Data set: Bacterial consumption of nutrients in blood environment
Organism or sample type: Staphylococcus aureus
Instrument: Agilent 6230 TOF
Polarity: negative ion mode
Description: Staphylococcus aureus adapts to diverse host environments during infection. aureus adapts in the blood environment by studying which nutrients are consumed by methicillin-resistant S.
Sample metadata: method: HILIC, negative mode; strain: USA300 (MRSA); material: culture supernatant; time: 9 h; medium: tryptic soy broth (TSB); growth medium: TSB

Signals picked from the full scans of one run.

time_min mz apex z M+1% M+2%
1.32 75.008 1.3e4 - - -
1.32 916.341 9.7e3 1 69 -
1.32 130.954 7.4e3 - - -
1.32 297.144 6.2e3 - - -
1.32 172.027 5.7e3 - - -
1.33 189.950 2.5e4 - - -
1.33 239.076 1.8e4 - - -
1.33 231.055 1.5e4 - - -
1.33 651.192 9.8e3 - - -
1.33 156.016 9.7e3 - - -
1.33 342.046 8.6e3 - - -
1.33 116.925 7.7e3 - - -
1.33 633.243 7.3e3 - - -
1.33 844.319 6.7e3 - - -
1.33 143.033 5.6e3 - - -
1.35 401.058 1.5e4 - - -
1.35 267.102 1.4e4 - - -
1.35 773.284 9.2e3 - - -
1.35 152.011 8.4e3 - - -
1.37 276.101 4.5e4 - - -
1.37 163.024 3.8e4 - - -
1.37 306.080 2.5e4 - - -
1.37 245.079 1.9e4 - - -
1.37 197.027 1.5e4 - - -
1.37 160.023 1.3e4 - - -
1.37 420.141 1.2e4 - - -
1.37 184.027 1.2e4 - - -
1.37 206.061 1.1e4 - - -
1.37 361.149 1.1e4 - - -
1.37 168.021 1.1e4 - - -
1.37 802.310 7.7e3 - - -
1.37 446.167 6.6e3 - - -
1.37 800.334 6.3e3 - - -
1.37 199.025 5.9e3 - - -
1.37 735.273 5.8e3 - - -
1.38 473.154 3.4e4 - - -
1.38 463.163 2.6e4 - - -
1.38 715.278 1.9e4 1 38 -
1.38 733.289 1.8e4 1 58 -
1.38 461.184 1.6e4 - - -
